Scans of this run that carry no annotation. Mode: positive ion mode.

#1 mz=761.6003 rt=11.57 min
97.076	6
102.063	5
124.998	7
184.072	100
185.074	8
477.308	5
494.566	18
495.567	5
605.577	5
699.562	7
758.530	5
759.583	13
759.658	12
761.601	9

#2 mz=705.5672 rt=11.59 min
166.093	20
184.072	78
494.575	26
495.571	35
532.502	26
565.555	22
643.598	38
645.534	26
645.600	27
646.501	24
702.582	26
703.520	38
703.620	82
705.561	100

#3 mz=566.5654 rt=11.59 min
217.069	6
240.262	8
264.266	9
283.263	16
284.293	9
310.307	5
311.293	100
375.330	6
520.581	7
522.551	6
563.504	7
564.513	14
564.609	12
566.572	12

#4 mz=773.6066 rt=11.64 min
110.069	7
111.072	5
184.072	100
185.073	8
186.082	7
188.116	5
201.112	5
255.227	5
257.061	5
494.567	25
495.566	16
605.556	5
771.426	6
773.596	13

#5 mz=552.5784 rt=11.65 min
264.268	65
265.269	23
266.277	19
268.299	22
282.275	21
282.312	23
492.551	100
493.555	45
494.564	55
506.564	24
507.554	23
510.557	27
536.563	20
550.624	64

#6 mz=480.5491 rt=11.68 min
95.086	4
101.902	4
125.133	4
153.109	4
212.246	4
226.260	9
228.270	7
240.270	7
254.281	7
256.300	4
270.279	4
282.317	5
334.342	4
480.551	100

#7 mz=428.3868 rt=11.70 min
162.997	9
193.078	7
194.085	9
198.222	8
259.192	7
267.056	7
291.132	9
338.207	7
371.227	7
383.277	7
384.220	7
387.218	8
426.469	16
428.389	100

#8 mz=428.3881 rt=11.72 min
121.101	7
134.098	6
137.094	5
223.097	6
230.252	7
339.381	6
369.281	6
375.333	5
380.205	6
408.244	6
425.374	8
425.457	6
426.379	9
428.388	100

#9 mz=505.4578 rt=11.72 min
123.080	57
161.087	68
162.995	55
207.194	72
217.066	67
228.266	62
256.266	67
268.300	93
358.240	58
444.351	66
457.398	69
502.519	100
503.441	85
505.465	97

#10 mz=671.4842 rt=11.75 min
109.107	17
311.292	17
511.374	100
512.377	26
517.458	18
518.464	20
524.383	22
538.593	18
567.444	19
568.451	22
585.440	37
611.495	20
669.609	17
671.486	100

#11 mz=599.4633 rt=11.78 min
137.133	7
159.112	7
166.113	7
181.091	8
254.285	14
311.290	40
312.297	11
328.331	7
444.396	9
493.544	8
558.558	9
560.553	9
597.529	10
599.463	100

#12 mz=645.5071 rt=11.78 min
124.102	19
264.268	36
418.314	13
506.530	14
584.475	13
585.483	35
586.480	21
587.501	21
587.510	27
588.495	30
589.476	18
602.537	13
643.569	22
645.503	100

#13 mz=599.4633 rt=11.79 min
139.168	5
152.073	4
293.156	5
300.299	5
311.293	21
319.968	4
395.282	4
437.076	4
492.553	4
494.564	7
510.556	4
541.427	4
597.594	5
599.461	100

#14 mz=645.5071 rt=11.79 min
96.092	52
132.103	53
136.097	59
139.154	52
264.262	81
361.346	58
525.491	64
528.512	52
575.517	62
585.483	100
585.559	90
586.509	76
587.507	94
587.528	83

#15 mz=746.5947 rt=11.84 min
124.086	6
146.988	5
155.009	7
164.012	8
184.072	100
185.074	15
494.564	13
605.546	16
606.552	7
607.573	6
683.509	6
743.620	8
744.604	9
744.824	5

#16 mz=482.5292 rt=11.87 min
104.976	10
132.067	10
196.126	10
254.281	13
255.285	10
258.277	17
282.313	14
317.247	12
356.392	11
371.343	12
410.457	14
443.413	13
480.550	100
482.529	96

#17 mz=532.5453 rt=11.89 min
106.072	51
118.087	37
124.087	40
206.051	36
277.219	38
284.297	78
350.375	42
473.433	80
494.530	52
505.543	42
529.501	46
529.542	38
530.506	79
532.546	100

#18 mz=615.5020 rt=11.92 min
133.083	62
186.158	39
254.246	57
264.270	40
354.364	47
368.211	41
378.273	35
431.431	44
495.580	35
557.497	75
558.475	48
559.499	37
613.541	43
615.499	100

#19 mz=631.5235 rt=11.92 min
125.069	43
137.129	41
264.268	100
265.269	61
267.121	52
268.296	61
283.111	43
284.981	48
494.562	56
571.464	59
571.511	57
573.482	64
574.489	47
629.533	66

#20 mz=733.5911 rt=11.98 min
184.071	100
185.070	15
307.296	11
339.283	49
340.293	45
494.560	11
495.564	13
565.349	10
589.552	9
590.556	11
591.576	9
731.541	25
731.648	19
733.591	75

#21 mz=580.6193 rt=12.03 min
181.089	16
254.284	27
256.261	15
282.313	71
283.313	19
285.290	15
296.331	37
313.325	16
465.413	22
520.500	17
520.583	100
521.582	34
539.589	15
578.647	20

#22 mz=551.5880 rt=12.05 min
149.061	40
254.284	23
264.267	34
270.314	24
282.314	21
284.291	22
296.333	20
492.549	100
493.557	41
506.565	21
510.565	32
532.553	29
534.564	26
535.561	35

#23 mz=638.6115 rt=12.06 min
95.084	6
251.253	7
252.265	19
264.268	100
265.271	31
268.262	10
268.297	18
269.300	12
282.279	25
283.280	15
286.311	19
339.283	7
510.561	7
590.581	7

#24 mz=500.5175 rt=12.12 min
124.086	11
173.061	9
226.249	9
241.273	20
245.196	9
255.289	14
259.275	9
268.297	13
269.299	12
272.289	12
421.431	9
497.572	90
498.573	19
500.518	100

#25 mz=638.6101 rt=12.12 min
167.191	8
222.230	8
252.267	19
253.273	8
264.266	100
265.270	36
266.271	11
268.300	14
269.298	8
282.276	36
283.284	14
337.270	8
339.285	8
368.391	9

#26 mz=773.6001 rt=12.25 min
164.006	7
177.115	5
184.072	100
185.075	11
186.080	6
208.107	6
279.092	6
307.090	6
373.233	5
494.571	8
495.568	5
711.533	7
771.609	6
773.594	25

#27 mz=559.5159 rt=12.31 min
124.087	10
281.302	16
282.275	30
292.171	10
293.256	11
299.307	14
308.294	17
325.324	11
421.211	11
461.259	11
556.585	19
557.496	12
557.588	19
559.518	100

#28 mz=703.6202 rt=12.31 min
107.974	14
114.113	13
133.090	10
184.072	55
259.276	10
313.278	19
326.273	10
337.284	12
339.295	31
340.288	15
643.605	25
645.668	11
701.575	30
703.622	100

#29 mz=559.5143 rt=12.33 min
132.103	9
135.007	7
158.962	7
165.052	8
194.199	8
246.186	7
270.315	8
282.274	18
306.299	8
307.304	10
308.293	20
556.579	27
557.586	16
559.518	100

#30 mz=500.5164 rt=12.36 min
135.118	15
241.268	16
269.305	25
272.294	16
279.155	15
283.324	14
286.305	23
338.276	14
497.047	15
497.554	72
498.505	18
498.552	30
498.595	15
500.520	100

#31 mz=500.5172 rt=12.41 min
135.125	10
176.110	11
218.098	11
237.141	10
255.285	11
257.176	10
269.311	10
286.301	10
479.534	21
480.548	13
497.552	52
497.691	12
498.555	24
500.518	100

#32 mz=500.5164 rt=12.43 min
120.968	15
162.999	11
178.025	12
227.251	12
231.215	14
245.274	13
254.284	12
258.277	23
272.290	14
367.139	11
479.539	22
497.552	51
498.557	33
500.517	100

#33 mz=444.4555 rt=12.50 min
135.118	5
148.109	4
165.131	5
173.132	5
241.271	5
277.053	6
349.181	6
358.248	4
393.215	5
402.206	5
423.470	5
442.415	5
442.446	4
444.456	100

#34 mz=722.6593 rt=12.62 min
130.096	10
131.164	10
151.109	6
165.011	6
184.071	100
185.074	11
307.249	7
361.272	10
482.544	8
538.588	9
681.475	11
720.593	6
720.646	18
722.661	31

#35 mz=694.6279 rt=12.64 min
110.066	12
153.164	11
155.188	12
167.040	13
225.147	11
284.288	11
297.279	11
481.525	12
482.530	13
550.533	15
691.810	12
692.609	15
692.789	13
694.629	100

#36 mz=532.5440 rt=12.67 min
97.100	12
137.063	16
237.108	13
252.114	15
254.284	13
266.281	15
270.314	14
284.296	19
323.277	17
424.456	14
472.352	18
487.410	13
505.230	13
532.547	100

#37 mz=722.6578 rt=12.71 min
123.118	7
151.150	8
184.072	100
184.111	13
185.073	10
219.124	6
255.235	6
284.957	6
510.552	10
719.630	7
719.733	7
720.624	16
720.836	7
722.656	36

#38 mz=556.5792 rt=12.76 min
95.087	14
124.088	15
176.060	11
254.278	14
258.273	14
282.317	12
306.017	12
349.248	15
359.260	13
535.573	15
537.369	11
537.579	13
554.572	14
556.580	100

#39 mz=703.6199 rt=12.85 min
184.073	100
279.279	16
339.288	28
340.292	20
438.317	18
495.551	15
508.574	21
643.593	26
644.548	15
682.596	16
700.469	14
700.564	19
701.580	81
703.619	84

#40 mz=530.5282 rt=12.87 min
123.942	20
124.086	31
251.118	20
255.227	17
263.125	18
266.272	17
268.309	18
297.160	21
302.094	18
393.212	20
485.430	20
487.376	21
528.550	100
530.522	44

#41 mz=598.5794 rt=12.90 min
147.080	9
166.099	8
254.283	11
265.262	8
288.290	11
311.293	100
312.298	12
343.179	9
388.347	9
484.535	10
578.570	8
579.493	11
596.606	14
596.642	10

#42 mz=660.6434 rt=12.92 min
111.097	14
137.131	36
178.972	17
209.127	14
487.064	13
491.272	14
522.601	15
592.503	13
593.501	19
600.520	18
601.521	19
602.562	14
658.619	33
660.645	100

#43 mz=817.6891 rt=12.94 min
184.072	100
185.076	18
193.156	13
207.998	20
460.349	14
508.575	27
522.601	25
523.603	21
612.883	16
796.429	14
815.632	23
815.680	19
815.752	22
817.688	44

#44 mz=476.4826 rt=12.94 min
121.101	10
131.155	12
180.173	10
231.065	13
233.103	10
240.270	20
256.262	10
282.319	12
289.144	13
312.334	10
387.183	13
434.326	11
473.485	12
476.481	100

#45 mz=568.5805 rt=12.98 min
264.265	18
282.276	24
282.313	36
283.312	13
284.287	14
291.182	13
331.147	13
508.592	17
520.577	32
521.586	15
530.530	16
565.608	15
566.559	16
568.581	100

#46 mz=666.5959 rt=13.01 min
133.087	19
158.056	20
207.214	16
253.112	18
264.261	17
305.284	19
381.217	19
483.535	35
488.514	18
510.572	22
511.559	37
663.643	23
664.621	22
666.597	100

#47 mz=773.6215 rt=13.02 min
124.087	10
133.090	4
164.005	7
184.071	100
185.074	10
200.850	4
205.053	4
522.605	4
527.526	5
631.561	6
711.540	6
770.605	4
771.614	8
773.611	12

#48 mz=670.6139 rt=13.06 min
118.093	15
124.089	23
125.129	17
130.071	22
137.132	17
155.183	18
164.090	18
166.095	19
251.215	19
263.270	16
538.584	24
614.513	23
668.606	18
670.608	100

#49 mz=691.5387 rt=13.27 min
124.079	9
133.080	7
138.059	9
181.107	8
183.122	8
184.073	69
185.102	8
253.203	8
325.736	7
367.243	8
550.516	100
551.520	38
552.529	32
553.535	11

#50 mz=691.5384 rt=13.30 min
123.115	5
138.054	8
182.150	6
184.072	19
214.912	8
284.288	6
285.291	5
464.777	5
500.807	6
547.458	5
550.519	100
551.516	13
552.436	5
552.524	10

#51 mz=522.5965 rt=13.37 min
221.117	5
230.838	5
289.116	5
296.050	6
308.877	5
321.078	5
340.220	7
370.867	5
418.436	5
423.183	5
453.287	6
453.791	7
504.292	5
522.595	100

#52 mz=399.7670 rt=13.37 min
184.073	34
295.192	20
313.201	42
319.192	42
320.197	29
321.207	21
331.216	66
332.218	21
335.186	20
337.201	100
338.208	24
339.221	64
355.192	30
370.753	24

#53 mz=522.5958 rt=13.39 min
155.007	8
184.071	9
204.899	9
234.909	8
235.137	11
239.092	8
250.966	9
270.314	7
296.053	8
312.164	7
329.179	8
381.776	7
477.289	9
522.594	100

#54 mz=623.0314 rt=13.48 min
172.056	26
204.973	25
336.892	25
341.307	25
377.188	22
413.818	25
433.523	24
454.338	22
465.893	24
477.992	23
500.510	23
528.778	30
540.005	66
623.031	100

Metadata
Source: Homo sapiens
Mass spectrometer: maXis
Run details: clinical group: cystic fibrosis; treatment: culture in medium at set pH; dose: pH 6.5; material: cystic fibrosis sputum
Title: WinCF pH Experiment Dec 2015
Accession: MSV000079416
